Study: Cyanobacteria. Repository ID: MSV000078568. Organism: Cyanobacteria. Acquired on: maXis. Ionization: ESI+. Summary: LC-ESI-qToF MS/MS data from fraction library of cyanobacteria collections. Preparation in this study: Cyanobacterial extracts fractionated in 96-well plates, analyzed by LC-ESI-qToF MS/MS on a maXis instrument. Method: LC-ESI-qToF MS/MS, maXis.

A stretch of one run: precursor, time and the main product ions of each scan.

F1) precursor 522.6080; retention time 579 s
158.977 = 76, 185.138 = 80, 200.952 = 76, 210.078 = 86, 230.001 = 73, 269.857 = 81, 270.315 = 97, 271.314 = 78, 295.109 = 76, 320.869 = 100, 341.851 = 81, 388.925 = 85, 389.031 = 81, 395.927 = 73, 409.809 = 73, 462.056 = 78, 488.816 = 75, 520.365 = 83

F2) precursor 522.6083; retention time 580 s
241.073 = 54, 247.127 = 60, 253.868 = 58, 257.136 = 63, 259.076 = 60, 269.158 = 54, 270.312 = 100, 271.324 = 81, 317.180 = 67, 320.862 = 40, 390.674 = 60, 456.286 = 52, 464.507 = 60, 468.255 = 55, 508.015 = 67, 508.473 = 55, 519.278 = 72, 519.346 = 73

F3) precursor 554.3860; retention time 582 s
168.075 = 52, 216.924 = 52, 265.948 = 53, 270.309 = 51, 288.277 = 52, 317.053 = 59, 321.941 = 58, 336.935 = 69, 421.904 = 53, 447.260 = 58, 456.878 = 67, 551.011 = 59, 551.259 = 62, 551.345 = 100, 551.381 = 85, 552.345 = 56, 552.370 = 66, 552.826 = 65

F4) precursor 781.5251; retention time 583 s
137.057 = 63, 277.176 = 85, 295.185 = 48, 303.102 = 42, 457.201 = 54, 459.238 = 61, 466.220 = 54, 497.312 = 49, 498.311 = 66, 569.331 = 81, 639.369 = 42, 653.390 = 48, 715.471 = 48, 721.439 = 100, 722.443 = 51, 723.470 = 53, 739.454 = 45, 764.496 = 55

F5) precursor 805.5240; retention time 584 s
137.061 = 36, 226.947 = 33, 249.184 = 36, 277.182 = 84, 315.108 = 30, 351.219 = 100, 352.220 = 39, 370.235 = 34, 371.243 = 35, 383.251 = 39, 497.311 = 76, 569.329 = 32, 677.424 = 31, 678.437 = 33, 759.464 = 64, 760.462 = 60, 787.478 = 30, 803.500 = 30

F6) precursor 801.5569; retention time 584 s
231.177 = 34, 249.182 = 39, 277.180 = 100, 278.186 = 30, 285.241 = 25, 325.178 = 23, 331.191 = 27, 351.217 = 77, 369.223 = 25, 383.241 = 25, 421.220 = 39, 471.263 = 30, 472.276 = 24, 497.298 = 65, 569.334 = 32, 759.462 = 55, 760.473 = 23, 799.480 = 27

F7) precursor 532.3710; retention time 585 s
117.091 = 43, 135.081 = 41, 175.132 = 47, 188.104 = 43, 221.138 = 64, 226.950 = 60, 254.144 = 100, 292.207 = 47, 297.988 = 43, 363.816 = 42, 419.283 = 43, 464.255 = 46, 523.400 = 46, 529.315 = 43, 529.394 = 69, 529.869 = 43, 530.371 = 65, 530.478 = 45

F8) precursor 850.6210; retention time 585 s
221.231 = 77, 227.957 = 79, 258.129 = 67, 303.174 = 63, 336.922 = 69, 438.214 = 73, 497.300 = 100, 503.262 = 69, 513.268 = 71, 525.276 = 67, 578.843 = 99, 597.366 = 66, 598.451 = 71, 665.867 = 84, 681.431 = 64, 781.506 = 67, 833.546 = 70, 848.503 = 70

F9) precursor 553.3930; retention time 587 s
185.141 = 27, 214.157 = 26, 226.951 = 26, 234.222 = 29, 242.243 = 25, 254.141 = 31, 256.265 = 34, 297.199 = 26, 316.199 = 31, 354.301 = 26, 395.231 = 29, 482.422 = 32, 503.262 = 26, 518.861 = 29, 532.471 = 30, 550.390 = 28, 550.627 = 40, 551.350 = 100

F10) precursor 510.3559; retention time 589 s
133.083 = 24, 262.855 = 26, 305.157 = 27, 306.893 = 38, 362.914 = 37, 373.221 = 32, 427.232 = 25, 440.865 = 24, 443.782 = 24, 475.303 = 25, 489.236 = 31, 507.238 = 24, 507.323 = 100, 507.819 = 31, 508.335 = 52, 508.361 = 52, 508.544 = 48, 508.596 = 32

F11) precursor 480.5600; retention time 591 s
229.275 = 83, 241.169 = 79, 318.216 = 100, 373.850 = 94, 424.253 = 92

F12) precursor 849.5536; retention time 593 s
197.147 = 47, 286.849 = 43, 292.908 = 43, 294.938 = 78, 301.211 = 43, 349.213 = 78, 407.178 = 43, 412.897 = 43, 423.230 = 100, 498.909 = 58, 523.422 = 43, 577.335 = 43, 623.334 = 71, 667.424 = 48, 669.402 = 62, 829.717 = 42, 833.535 = 69, 847.538 = 71

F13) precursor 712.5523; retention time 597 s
109.101 = 10, 131.085 = 8, 189.163 = 10, 215.173 = 10, 243.207 = 18, 260.234 = 54, 261.240 = 19, 262.246 = 8, 272.259 = 13, 278.244 = 12, 440.294 = 9, 514.461 = 26, 532.469 = 72, 533.472 = 23, 694.522 = 100, 695.527 = 52, 696.528 = 21, 697.539 = 10

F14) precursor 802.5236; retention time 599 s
132.984 = 8, 146.121 = 7, 169.096 = 7, 276.025 = 7, 294.200 = 7, 324.789 = 7, 335.271 = 10, 343.218 = 7, 348.098 = 7, 369.276 = 8, 387.294 = 8, 497.316 = 12, 498.922 = 9, 734.516 = 100, 735.520 = 56, 736.522 = 18, 755.718 = 7, 800.476 = 7

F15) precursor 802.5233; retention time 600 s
146.124 = 9, 158.964 = 11, 226.949 = 17, 265.961 = 10, 290.146 = 10, 322.856 = 9, 329.245 = 12, 362.921 = 11, 417.260 = 11, 457.316 = 12, 485.237 = 11, 497.312 = 9, 500.832 = 10, 602.568 = 10, 726.404 = 13, 734.521 = 100, 735.521 = 53, 798.513 = 10

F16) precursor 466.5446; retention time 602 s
97.101 = 81, 184.886 = 71, 187.033 = 72, 200.978 = 66, 222.070 = 75, 223.112 = 100, 228.231 = 62, 242.287 = 74, 270.319 = 71, 278.747 = 60, 317.028 = 63, 329.181 = 68, 351.207 = 74, 451.792 = 63, 457.278 = 65, 463.291 = 66, 463.385 = 75, 463.778 = 84

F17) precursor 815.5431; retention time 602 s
201.003 = 58, 226.949 = 100, 237.236 = 62, 243.087 = 71, 249.181 = 70, 277.188 = 72, 328.152 = 63, 340.345 = 59, 352.786 = 63, 373.104 = 63, 462.811 = 70, 497.308 = 82, 498.308 = 96, 590.562 = 80, 778.575 = 74, 812.553 = 78, 813.498 = 68, 813.547 = 87

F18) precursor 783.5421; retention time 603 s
226.950 = 62, 373.106 = 100, 411.229 = 69, 412.246 = 60, 413.267 = 68, 414.273 = 52, 429.169 = 71, 430.911 = 42, 485.232 = 47, 555.300 = 43, 569.329 = 66, 578.847 = 43, 608.537 = 41, 653.387 = 95, 654.389 = 45, 655.388 = 42, 681.411 = 83, 780.530 = 42

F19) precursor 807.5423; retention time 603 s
285.866 = 17, 413.266 = 100, 414.271 = 78, 469.281 = 18, 497.231 = 18, 497.306 = 48, 498.306 = 17, 552.404 = 17, 569.335 = 17, 680.428 = 19, 681.417 = 28, 682.429 = 19, 721.448 = 36, 722.473 = 32, 761.483 = 28, 762.481 = 18, 789.516 = 29, 790.520 = 19

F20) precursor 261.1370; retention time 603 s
188.995 = 90, 218.154 = 83, 218.887 = 81, 259.074 = 100, 259.125 = 73, 259.283 = 54

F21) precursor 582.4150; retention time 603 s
132.989 = 71, 143.091 = 78, 161.097 = 71, 193.163 = 88, 226.951 = 76, 306.891 = 72, 324.887 = 78, 394.745 = 97, 426.363 = 90, 444.876 = 86, 450.845 = 88, 551.834 = 76, 564.467 = 97, 579.348 = 100, 579.408 = 81, 579.916 = 79, 580.348 = 72, 580.429 = 85

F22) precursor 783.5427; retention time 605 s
301.092 = 30, 365.220 = 22, 373.113 = 41, 393.297 = 100, 394.302 = 18, 413.265 = 65, 414.259 = 25, 439.266 = 19, 440.265 = 18, 497.299 = 26, 539.319 = 25, 569.330 = 29, 570.330 = 21, 611.368 = 18, 681.413 = 48, 682.426 = 21, 684.445 = 22, 765.505 = 34

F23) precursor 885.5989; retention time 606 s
128.001 = 5, 158.959 = 5, 226.953 = 5, 301.140 = 7, 302.148 = 6, 413.264 = 37, 414.271 = 11, 434.041 = 5, 494.571 = 6, 495.298 = 100, 496.302 = 40, 497.307 = 12, 526.853 = 5, 565.300 = 5, 578.202 = 6, 817.573 = 5, 881.596 = 7, 883.590 = 6

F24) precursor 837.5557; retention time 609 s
226.950 = 91, 249.184 = 39, 291.201 = 43, 337.264 = 50, 341.289 = 50, 363.214 = 82, 413.265 = 54, 422.186 = 39, 497.306 = 45, 500.316 = 68, 523.323 = 40, 581.299 = 59, 702.872 = 100, 705.503 = 59, 748.457 = 43, 767.526 = 41, 833.548 = 46, 834.525 = 70

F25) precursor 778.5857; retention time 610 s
199.062 = 39, 201.035 = 45, 217.192 = 47, 285.240 = 65, 301.089 = 83, 313.270 = 40, 337.275 = 40, 373.111 = 69, 385.183 = 92, 457.207 = 40, 469.276 = 95, 541.295 = 62, 569.330 = 84, 597.358 = 47, 611.364 = 71, 653.386 = 64, 681.427 = 100, 765.512 = 46

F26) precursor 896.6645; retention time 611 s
299.069 = 13, 329.123 = 10, 344.130 = 8, 500.318 = 100, 501.322 = 25, 556.313 = 13, 575.284 = 16, 682.444 = 12, 697.463 = 11, 724.505 = 7, 755.511 = 9, 767.515 = 10, 795.460 = 8, 795.545 = 8, 824.510 = 8, 878.636 = 13, 879.640 = 10, 883.541 = 11

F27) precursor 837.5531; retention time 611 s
158.967 = 38, 226.953 = 100, 289.089 = 44, 352.327 = 38, 362.932 = 50, 364.212 = 45, 365.272 = 45, 422.984 = 37, 497.314 = 39, 498.896 = 39, 581.303 = 66, 625.018 = 39, 702.867 = 49, 707.415 = 64, 767.525 = 74, 833.530 = 68, 834.541 = 45, 835.616 = 41

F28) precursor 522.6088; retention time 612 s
184.891 = 24, 191.003 = 18, 243.251 = 27, 252.274 = 31, 252.878 = 20, 256.272 = 20, 262.058 = 19, 264.266 = 72, 282.046 = 18, 386.837 = 19, 397.744 = 25, 402.421 = 23, 411.410 = 24, 451.826 = 18, 470.696 = 23, 508.470 = 100, 509.493 = 19, 520.573 = 22

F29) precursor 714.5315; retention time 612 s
90.978 = 7, 95.083 = 8, 226.951 = 11, 227.199 = 20, 250.254 = 12, 259.208 = 8, 262.250 = 35, 269.093 = 9, 280.265 = 25, 298.274 = 16, 534.451 = 21, 535.457 = 18, 552.460 = 100, 553.468 = 21, 554.469 = 11, 696.485 = 7, 711.410 = 9, 712.466 = 17

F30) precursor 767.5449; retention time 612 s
158.963 = 48, 226.952 = 100, 227.143 = 30, 229.154 = 28, 235.149 = 27, 255.135 = 27, 327.151 = 27, 430.924 = 27, 469.274 = 57, 512.295 = 26, 539.314 = 61, 540.308 = 41, 566.884 = 36, 609.422 = 27, 630.898 = 27, 702.393 = 32, 764.505 = 28, 765.474 = 38

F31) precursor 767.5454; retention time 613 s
117.089 = 39, 133.085 = 35, 226.946 = 51, 233.182 = 41, 257.034 = 43, 324.209 = 39, 362.927 = 81, 430.918 = 67, 469.275 = 62, 471.274 = 47, 539.318 = 100, 562.635 = 37, 566.897 = 76, 634.874 = 37, 634.944 = 37, 749.520 = 40, 764.528 = 44, 765.516 = 67

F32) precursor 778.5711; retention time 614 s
200.149 = 22, 281.188 = 14, 301.091 = 25, 313.269 = 24, 341.271 = 15, 385.206 = 15, 461.359 = 18, 497.311 = 36, 569.325 = 21, 597.354 = 15, 611.395 = 16, 613.482 = 17, 639.413 = 16, 653.386 = 100, 654.388 = 30, 681.412 = 64, 682.442 = 18, 765.497 = 22

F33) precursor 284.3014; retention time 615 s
126.039 = 59, 140.013 = 51, 177.957 = 52, 180.941 = 45, 183.140 = 45, 186.993 = 66, 199.168 = 46, 214.134 = 48, 215.053 = 54, 218.078 = 52, 220.986 = 47, 236.923 = 51, 241.895 = 47, 243.881 = 44, 247.235 = 57, 258.971 = 47, 268.271 = 45, 282.279 = 100

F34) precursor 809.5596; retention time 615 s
226.948 = 61, 271.951 = 52, 288.194 = 62, 315.100 = 96, 384.168 = 62, 495.293 = 73, 510.262 = 63, 512.287 = 82, 609.345 = 86, 623.393 = 53, 679.391 = 98, 680.407 = 71, 695.423 = 72, 721.468 = 62, 722.446 = 100, 791.535 = 76, 792.550 = 59, 807.527 = 70

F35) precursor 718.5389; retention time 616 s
179.095 = 33, 226.952 = 100, 268.245 = 35, 304.256 = 40, 306.903 = 34, 442.345 = 35, 442.854 = 53, 444.055 = 38, 463.321 = 36, 480.567 = 43, 514.878 = 33, 539.455 = 60, 545.718 = 33, 553.466 = 33, 556.456 = 43, 585.033 = 37, 715.420 = 57, 715.519 = 48

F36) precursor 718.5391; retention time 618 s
95.012 = 62, 185.040 = 97, 214.154 = 69, 226.947 = 100, 243.942 = 62, 279.259 = 72, 304.253 = 74, 360.782 = 59, 374.296 = 67, 379.928 = 67, 428.330 = 71, 442.869 = 74, 539.460 = 80, 562.385 = 61, 655.611 = 63, 715.421 = 69, 715.508 = 82, 716.821 = 83

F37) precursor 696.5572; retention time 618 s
231.210 = 8, 243.211 = 27, 248.239 = 13, 256.263 = 27, 260.236 = 100, 261.235 = 13, 278.246 = 18, 279.250 = 8, 352.320 = 15, 498.468 = 9, 516.476 = 89, 517.483 = 35, 518.482 = 8, 534.490 = 15, 678.529 = 94, 679.530 = 68, 694.524 = 12, 696.567 = 12

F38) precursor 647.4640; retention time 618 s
158.964 = 14, 218.890 = 19, 226.947 = 16, 278.183 = 17, 280.264 = 15, 306.891 = 16, 313.271 = 16, 335.182 = 100, 336.186 = 38, 351.218 = 18, 390.203 = 15, 391.204 = 37, 392.213 = 16, 460.284 = 15, 628.301 = 14, 630.433 = 17, 645.409 = 19, 645.489 = 17

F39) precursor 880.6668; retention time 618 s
98.057 = 56, 129.050 = 55, 226.949 = 71, 264.927 = 55, 283.275 = 63, 331.296 = 59, 338.761 = 74, 373.115 = 57, 388.875 = 61, 553.317 = 66, 553.687 = 59, 592.808 = 60, 666.423 = 61, 700.812 = 56, 762.866 = 78, 811.560 = 57, 815.523 = 100, 877.599 = 59

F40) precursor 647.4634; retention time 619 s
226.947 = 45, 241.092 = 32, 243.943 = 32, 253.878 = 30, 294.932 = 32, 298.287 = 32, 329.169 = 43, 335.180 = 78, 344.846 = 29, 378.890 = 28, 379.912 = 32, 442.873 = 41, 447.803 = 29, 492.317 = 29, 563.985 = 39, 583.454 = 41, 645.375 = 31, 645.488 = 100

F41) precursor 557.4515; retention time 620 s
107.970 = 80, 123.113 = 81, 175.114 = 70, 200.963 = 59, 218.913 = 62, 279.089 = 70, 280.078 = 55, 314.372 = 57, 329.195 = 57, 486.106 = 58, 519.437 = 58, 524.339 = 58, 524.384 = 61, 553.874 = 70, 554.366 = 57, 554.872 = 78, 555.427 = 100, 555.878 = 61

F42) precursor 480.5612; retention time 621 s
129.091 = 77, 129.983 = 81, 158.962 = 77, 190.907 = 88, 192.105 = 79, 226.954 = 81, 227.123 = 90, 232.890 = 90, 243.285 = 92, 264.266 = 100, 301.050 = 79, 313.272 = 94, 371.076 = 87, 378.141 = 87, 434.323 = 94, 441.139 = 87, 443.818 = 83, 478.404 = 77

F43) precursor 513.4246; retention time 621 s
158.962 = 69, 184.889 = 67, 213.008 = 72, 226.942 = 74, 242.925 = 76, 296.084 = 76, 308.947 = 81, 314.824 = 67, 320.806 = 83, 334.131 = 81, 336.281 = 76, 371.164 = 71, 438.334 = 98, 442.875 = 72, 472.801 = 86, 510.343 = 71, 511.361 = 100, 511.803 = 69

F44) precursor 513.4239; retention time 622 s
158.963 = 48, 160.139 = 28, 214.991 = 29, 226.950 = 100, 230.962 = 33, 231.068 = 27, 233.082 = 28, 242.925 = 42, 306.906 = 43, 309.994 = 29, 348.143 = 29, 471.080 = 27, 489.803 = 47, 493.399 = 29, 510.338 = 46, 510.848 = 66, 511.355 = 42, 511.825 = 32

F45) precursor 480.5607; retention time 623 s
129.990 = 100, 158.957 = 59, 172.111 = 68, 219.005 = 92, 219.025 = 59, 232.095 = 70, 242.928 = 62, 249.143 = 56, 256.300 = 67, 270.312 = 56, 348.028 = 63, 432.922 = 68, 441.286 = 56, 449.290 = 70, 465.241 = 75, 474.568 = 63, 477.336 = 52, 478.230 = 62

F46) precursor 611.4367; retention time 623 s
157.096 = 67, 200.951 = 100, 214.157 = 74, 217.044 = 79, 220.161 = 67, 227.092 = 65, 268.297 = 67, 310.159 = 74, 313.274 = 67, 366.109 = 65, 472.910 = 88, 577.379 = 70, 591.093 = 76, 591.514 = 71, 608.431 = 76, 608.568 = 68, 609.405 = 83, 609.506 = 67

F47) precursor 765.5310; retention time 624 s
200.952 = 43, 226.951 = 41, 277.221 = 40, 285.251 = 39, 362.934 = 69, 430.913 = 61, 469.274 = 93, 495.170 = 41, 495.311 = 44, 497.307 = 80, 498.897 = 54, 538.316 = 66, 566.890 = 48, 605.523 = 39, 634.882 = 47, 678.909 = 45, 762.575 = 100, 763.529 = 44

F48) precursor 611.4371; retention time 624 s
256.957 = 49, 283.200 = 63, 313.272 = 46, 330.750 = 53, 336.927 = 48, 357.241 = 52, 430.925 = 63, 437.119 = 51, 456.857 = 48, 463.294 = 55, 472.819 = 46, 478.753 = 53, 513.156 = 56, 535.444 = 51, 589.377 = 49, 608.391 = 52, 608.665 = 46, 608.931 = 100

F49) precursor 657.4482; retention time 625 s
171.061 = 67, 226.955 = 59, 230.035 = 78, 252.871 = 66, 297.271 = 100, 338.175 = 67, 379.087 = 61, 406.248 = 69, 419.312 = 64, 428.326 = 69, 441.316 = 75, 488.783 = 75, 539.843 = 70, 611.317 = 91, 611.927 = 66, 613.429 = 69, 655.399 = 75, 655.449 = 86

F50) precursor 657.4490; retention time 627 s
148.014 = 69, 184.889 = 100, 227.144 = 72, 311.068 = 82, 320.882 = 70, 331.961 = 77, 352.891 = 65, 365.196 = 70, 414.023 = 65, 430.917 = 66, 472.793 = 76, 486.351 = 76, 524.843 = 65, 631.593 = 65, 648.341 = 78, 648.668 = 68, 655.333 = 66, 655.424 = 85

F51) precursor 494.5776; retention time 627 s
226.952 = 100, 231.783 = 41, 242.274 = 37, 243.121 = 38, 270.315 = 37, 331.134 = 41, 349.095 = 43, 362.925 = 38, 363.779 = 37, 371.146 = 38, 396.221 = 43, 405.161 = 38, 423.942 = 40, 427.297 = 65, 429.290 = 38, 451.145 = 40, 471.798 = 39, 492.557 = 77

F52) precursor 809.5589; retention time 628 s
185.040 = 15, 373.111 = 14, 497.310 = 31, 535.287 = 12, 569.330 = 23, 570.326 = 15, 625.392 = 11, 639.402 = 12, 640.422 = 11, 669.411 = 11, 672.400 = 10, 680.448 = 12, 681.413 = 21, 721.446 = 100, 722.448 = 36, 723.448 = 18, 791.529 = 37, 792.532 = 18

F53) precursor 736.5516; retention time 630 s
84.058 = 24, 151.012 = 33, 226.948 = 43, 261.228 = 23, 268.215 = 24, 282.279 = 38, 314.228 = 22, 357.166 = 24, 362.920 = 24, 413.266 = 35, 457.325 = 23, 492.402 = 24, 503.317 = 23, 554.476 = 39, 555.473 = 23, 572.490 = 46, 573.492 = 100, 717.534 = 30

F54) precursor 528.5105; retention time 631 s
226.950 = 24, 254.285 = 12, 266.282 = 11, 284.296 = 27, 285.294 = 14, 302.306 = 46, 362.918 = 12, 492.474 = 25, 510.489 = 100, 511.492 = 48, 512.496 = 10, 522.599 = 25, 523.601 = 11, 524.595 = 12, 525.288 = 32, 525.373 = 10, 525.421 = 12, 526.530 = 10

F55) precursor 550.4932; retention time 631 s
119.083 = 82, 140.065 = 79, 185.892 = 100, 199.100 = 82, 236.195 = 79, 243.130 = 82, 277.238 = 70, 285.830 = 93, 342.169 = 82, 367.272 = 73, 441.303 = 70, 446.293 = 71, 503.769 = 79, 533.486 = 71, 534.497 = 80, 543.405 = 100, 547.463 = 73, 548.343 = 77

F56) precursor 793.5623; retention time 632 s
184.892 = 55, 226.949 = 63, 261.148 = 56, 262.923 = 57, 343.131 = 64, 373.108 = 80, 375.249 = 100, 388.846 = 88, 451.357 = 55, 488.845 = 57, 493.405 = 57, 497.312 = 80, 537.302 = 83, 555.326 = 64, 556.339 = 56, 592.877 = 55, 724.528 = 85, 791.549 = 78

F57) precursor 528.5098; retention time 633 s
226.949 = 13, 266.282 = 8, 284.296 = 29, 302.306 = 31, 302.340 = 5, 303.305 = 13, 445.956 = 6, 483.477 = 5, 492.478 = 27, 493.485 = 11, 502.246 = 6, 510.488 = 100, 511.494 = 27, 512.492 = 11, 525.286 = 29, 525.609 = 5, 526.293 = 16, 526.431 = 5

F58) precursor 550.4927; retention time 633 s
173.152 = 63, 199.176 = 66, 255.129 = 76, 271.144 = 92, 273.825 = 98, 286.874 = 92, 400.890 = 68, 401.943 = 83, 421.238 = 63, 449.207 = 76, 481.253 = 83, 484.002 = 100, 485.448 = 92, 525.265 = 80, 529.433 = 93, 531.385 = 66, 547.371 = 73, 548.319 = 68

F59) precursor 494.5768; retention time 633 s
141.094 = 36, 188.227 = 34, 226.954 = 100, 242.289 = 64, 270.317 = 63, 303.137 = 49, 359.060 = 37, 362.930 = 35, 381.806 = 34, 409.781 = 50, 415.275 = 48, 435.324 = 34, 453.788 = 59, 475.284 = 37, 491.280 = 35, 492.313 = 37, 492.454 = 35, 492.548 = 77

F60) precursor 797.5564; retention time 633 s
185.042 = 38, 301.089 = 30, 360.106 = 17, 373.111 = 30, 374.107 = 18, 385.191 = 24, 387.131 = 32, 458.203 = 18, 483.296 = 35, 485.236 = 23, 555.308 = 18, 569.334 = 17, 681.414 = 37, 682.425 = 20, 727.449 = 19, 793.539 = 62, 794.547 = 100, 795.543 = 32

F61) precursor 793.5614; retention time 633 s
226.953 = 36, 301.080 = 38, 313.270 = 46, 315.107 = 41, 373.111 = 62, 385.181 = 58, 429.169 = 43, 430.157 = 37, 447.329 = 42, 498.302 = 33, 537.296 = 100, 539.298 = 44, 555.313 = 60, 611.828 = 37, 613.480 = 34, 681.422 = 37, 790.577 = 56, 791.528 = 90

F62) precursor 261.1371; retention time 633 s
178.975 = 48, 190.985 = 48, 212.086 = 55, 230.243 = 64, 230.860 = 61, 248.133 = 56, 258.107 = 58, 258.788 = 45, 259.067 = 68, 259.111 = 100, 259.279 = 55

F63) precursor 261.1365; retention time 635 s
150.130 = 70, 158.023 = 72, 159.125 = 80, 190.981 = 76, 195.098 = 100, 248.128 = 96, 258.270 = 93, 259.026 = 83, 259.079 = 67, 259.126 = 85, 259.160 = 98, 259.281 = 69

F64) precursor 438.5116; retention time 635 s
159.972 = 62, 214.256 = 49, 222.016 = 51, 222.090 = 60, 233.060 = 52, 243.288 = 51, 283.113 = 56, 345.678 = 61, 354.133 = 49, 371.165 = 100, 375.328 = 60, 405.309 = 51

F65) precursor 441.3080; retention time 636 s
148.937 = 9, 184.886 = 9, 200.025 = 10, 242.280 = 9, 260.891 = 9, 306.895 = 10, 315.188 = 9, 352.404 = 10, 355.197 = 10, 371.154 = 18, 373.030 = 10, 399.265 = 12, 427.304 = 9, 438.389 = 11, 438.503 = 85, 438.689 = 11, 439.322 = 12, 439.503 = 100

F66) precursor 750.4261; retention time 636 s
146.027 = 8, 226.951 = 12, 232.204 = 8, 261.217 = 8, 332.220 = 8, 389.283 = 8, 519.178 = 8, 566.474 = 8, 622.437 = 8, 639.434 = 15, 653.337 = 14, 665.415 = 9, 683.459 = 8, 709.379 = 100, 710.383 = 45, 711.379 = 58, 712.389 = 33, 747.842 = 17

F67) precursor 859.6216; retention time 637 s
133.985 = 7, 158.966 = 7, 269.141 = 6, 315.154 = 6, 347.282 = 7, 438.498 = 12, 439.503 = 11, 441.296 = 100, 442.297 = 14, 443.298 = 9, 447.899 = 6, 726.529 = 7, 791.523 = 8, 792.538 = 12, 794.572 = 8, 819.532 = 6, 856.502 = 6, 856.625 = 6

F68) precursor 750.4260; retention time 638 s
276.993 = 7, 342.261 = 7, 370.230 = 8, 465.221 = 7, 569.768 = 7, 670.190 = 7, 693.348 = 8, 694.357 = 10, 695.356 = 7, 709.380 = 100, 710.384 = 66, 710.449 = 13, 711.383 = 57, 712.383 = 25, 713.397 = 9, 719.476 = 8, 746.851 = 11, 747.489 = 7

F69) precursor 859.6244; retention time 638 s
170.999 = 7, 200.950 = 6, 226.951 = 10, 270.110 = 7, 285.181 = 7, 315.153 = 7, 321.171 = 7, 341.220 = 6, 438.502 = 10, 439.506 = 14, 441.298 = 100, 442.301 = 38, 445.339 = 6, 694.415 = 6, 792.552 = 9, 793.541 = 7, 794.555 = 8, 857.463 = 6

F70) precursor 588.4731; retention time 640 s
305.272 = 59, 386.857 = 83, 405.316 = 87, 421.315 = 61, 446.324 = 83, 456.836 = 90, 460.348 = 71, 476.005 = 68, 477.792 = 62, 490.349 = 84, 518.853 = 63, 523.467 = 87, 525.963 = 63, 554.383 = 94, 585.480 = 76, 585.723 = 61, 586.408 = 100, 586.507 = 79

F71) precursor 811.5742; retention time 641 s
200.951 = 30, 226.961 = 27, 373.109 = 100, 413.298 = 28, 417.167 = 23, 423.320 = 26, 424.274 = 32, 440.263 = 30, 441.296 = 54, 485.236 = 26, 497.297 = 35, 569.330 = 58, 570.334 = 43, 597.358 = 30, 670.452 = 23, 793.545 = 38, 794.564 = 32, 809.538 = 42

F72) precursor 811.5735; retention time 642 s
158.965 = 47, 226.950 = 81, 243.053 = 63, 301.087 = 75, 373.112 = 51, 424.267 = 50, 429.177 = 58, 439.263 = 94, 441.284 = 70, 443.193 = 61, 485.214 = 42, 499.258 = 37, 569.332 = 77, 673.872 = 41, 681.409 = 41, 741.540 = 40, 793.549 = 100, 809.547 = 48

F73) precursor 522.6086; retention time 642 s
102.092 = 51, 182.897 = 49, 184.886 = 100, 227.876 = 49, 270.312 = 87, 298.315 = 50, 314.927 = 54, 320.862 = 69, 328.873 = 55, 362.114 = 61, 386.856 = 49, 388.855 = 93, 437.236 = 50, 442.290 = 51, 489.332 = 49, 490.332 = 49, 507.464 = 51, 520.781 = 50

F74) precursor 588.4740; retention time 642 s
107.087 = 76, 173.074 = 100, 182.120 = 56, 184.908 = 55, 232.144 = 54, 245.014 = 54, 285.257 = 76, 305.918 = 55, 312.892 = 57, 404.316 = 68, 405.321 = 60, 451.284 = 88, 523.473 = 68, 525.305 = 63, 545.266 = 58, 554.886 = 62, 585.378 = 54, 585.484 = 60
